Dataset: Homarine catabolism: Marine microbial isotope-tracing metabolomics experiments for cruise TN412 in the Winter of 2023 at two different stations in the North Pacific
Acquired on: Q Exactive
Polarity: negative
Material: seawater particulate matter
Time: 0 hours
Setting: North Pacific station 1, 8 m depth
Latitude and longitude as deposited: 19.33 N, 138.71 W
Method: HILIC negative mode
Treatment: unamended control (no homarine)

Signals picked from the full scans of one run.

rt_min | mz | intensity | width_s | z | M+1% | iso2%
12.49 | 204.089 | 8.1e4 | 19 | - | - | -
12.49 | 228.089 | 8.1e4 | 18 | - | - | -
12.49 | 203.093 | 8.0e4 | 17 | - | - | -
12.49 | 191.093 | 8.0e4 | 10 | - | - | -
12.49 | 225.089 | 7.7e4 | 19 | - | - | -
12.49 | 196.062 | 6.9e4 | 20 | - | - | -
12.49 | 178.062 | 6.8e4 | 9 | - | - | -
12.49 | 61.036 | 6.7e4 | 66 | - | - | -
12.49 | 137.046 | 6.7e4 | 12 | - | - | -
12.49 | 93.045 | 6.2e4 | 16 | - | - | -
12.49 | 95.060 | 6.0e4 | 19 | - | - | -
12.49 | 243.100 | 5.9e4 | 9 | - | - | -
12.49 | 101.023 | 5.9e4 | 21 | - | - | -
12.49 | 188.094 | 5.8e4 | 10 | - | - | -
12.49 | 112.039 | 5.3e4 | 25 | - | - | -
12.49 | 207.088 | 5.2e4 | 8 | - | - | -
12.49 | 255.100 | 4.9e4 | 8 | - | - | -
12.51 | 104.024 | 1.2e5 | 12 | - | - | -
12.51 | 94.029 | 1.2e5 | 19 | - | - | -
12.51 | 214.082 | 1.2e5 | 20 | - | - | -
12.51 | 152.046 | 1.1e5 | 10 | - | - | -
12.51 | 96.008 | 8.6e4 | 20 | - | - | -
12.51 | 213.089 | 8.6e4 | 13 | - | - | -
12.51 | 185.083 | 7.9e4 | 26 | - | - | -
12.51 | 147.030 | 7.2e4 | 8 | - | - | -
12.51 | 158.035 | 6.7e4 | 18 | - | - | -
12.51 | 159.030 | 5.6e4 | 10 | - | - | -
12.51 | 154.061 | 5.3e4 | 20 | - | - | -
12.51 | 119.048 | 5.1e4 | 10 | - | - | -
12.51 | 147.056 | 4.9e4 | 16 | - | - | -
12.52 | 92.025 | 3.4e5 | 5 | - | - | -
12.52 | 61.017 | 2.5e5 | 7 | - | - | -
12.54 | 80.964 | 4.1e5 | 46 | - | - | -
12.54 | 119.060 | 1.1e5 | 20 | - | - | -
12.54 | 150.030 | 9.2e4 | 19 | - | - | -
12.54 | 76.003 | 8.7e4 | 21 | - | - | -
12.54 | 158.046 | 8.6e4 | 13 | - | - | -
12.54 | 94.004 | 7.4e4 | 22 | - | - | -
12.54 | 146.054 | 6.6e4 | 23 | - | - | -
12.54 | 63.999 | 6.6e4 | 214 | - | - | -
12.54 | 132.019 | 6.4e4 | 16 | - | - | -
12.54 | 158.054 | 5.7e4 | 14 | - | - | -
12.54 | 230.105 | 5.6e4 | 15 | - | - | -
12.54 | 115.014 | 5.5e4 | 18 | - | - | -
12.54 | 239.105 | 5.4e4 | 12 | - | - | -
12.54 | 200.057 | 5.2e4 | 22 | - | - | -
12.54 | 177.041 | 4.9e4 | 16 | - | - | -
12.54 | 108.044 | 4.4e4 | 17 | - | - | -
12.56 | 200.094 | 9.5e4 | 21 | - | - | -
12.56 | 104.034 | 6.3e4 | 10 | - | - | -
12.59 | 76.990 | 4.2e5 | 7 | - | - | -
12.60 | 134.981 | 2.9e5 | 193 | - | - | -
12.60 | 61.998 | 1.1e5 | 216 | - | - | -
12.60 | 84.008 | 7.1e4 | 24 | - | - | -
12.60 | 176.046 | 4.6e4 | 18 | - | - | -
12.62 | 131.035 | 5.7e5 | 10 | - | - | -
12.62 | 133.051 | 4.2e5 | 20 | - | - | -
12.62 | 95.024 | 3.8e5 | 17 | - | - | -
12.62 | 147.067 | 3.2e5 | 17 | - | - | -
12.62 | 173.083 | 2.2e5 | 19 | - | - | -
12.62 | 137.035 | 1.4e5 | 17 | - | - | -
12.62 | 99.019 | 1.3e5 | 21 | - | - | -
12.62 | 123.019 | 1.1e5 | 14 | - | - | -
12.62 | 138.030 | 9.5e4 | 16 | - | - | -
12.62 | 120.019 | 8.7e4 | 20 | - | - | -
12.62 | 92.032 | 8.3e4 | 21 | - | - | -
12.62 | 115.029 | 8.3e4 | 16 | - | - | -
12.62 | 191.057 | 7.7e4 | 6 | - | - | -
12.62 | 155.035 | 7.6e4 | 22 | - | - | -
12.62 | 148.062 | 7.3e4 | 24 | - | - | -
12.62 | 94.040 | 7.2e4 | 6 | - | - | -
12.62 | 169.051 | 7.1e4 | 19 | - | - | -
12.62 | 241.085 | 4.7e4 | 18 | - | - | -
12.62 | 158.963 | 4.5e4 | 21 | - | - | -
12.63 | 157.051 | 3.7e5 | 20 | - | - | -
12.63 | 172.062 | 1.5e5 | 20 | - | - | -
12.63 | 156.000 | 1.0e5 | 149 | - | - | -
12.63 | 143.035 | 5.9e4 | 23 | - | - | -
12.65 | 243.100 | 6.2e4 | 10 | - | - | -
12.65 | 199.073 | 5.4e4 | 8 | - | - | -
12.65 | 96.044 | 4.5e4 | 16 | - | - | -
12.66 | 61.001 | 1.7e5 | 10 | - | - | -
12.66 | 158.007 | 1.6e5 | 215 | - | - | -
12.69 | 138.066 | 1.4e5 | 8 | - | - | -
12.69 | 61.027 | 6.7e4 | 20 | - | - | -
12.76 | 128.034 | 1.5e5 | 10 | - | - | -
12.76 | 244.017 | 8.3e4 | 10 | - | - | -
12.76 | 61.004 | 7.3e4 | 12 | - | - | -
12.77 | 102.055 | 1.8e5 | 10 | - | - | -
12.77 | 302.007 | 5.4e4 | 9 | - | - | -
12.79 | 186.025 | 1.8e5 | 9 | - | - | -
12.80 | 131.035 | 2.6e5 | 7 | - | - | -
12.80 | 131.082 | 5.2e4 | 9 | - | - | -
12.80 | 181.014 | 4.9e4 | 13 | - | - | -
12.82 | 76.990 | 4.6e5 | 16 | - | - | -
12.85 | 61.027 | 5.6e4 | 19 | - | - | -
12.90 | 317.055 | 1.2e5 | 9 | - | - | -
12.91 | 242.933 | 5.1e4 | 17 | - | - | -
12.93 | 61.017 | 2.5e5 | 27 | - | - | -
12.99 | 61.001 | 1.2e5 | 5 | - | - | -
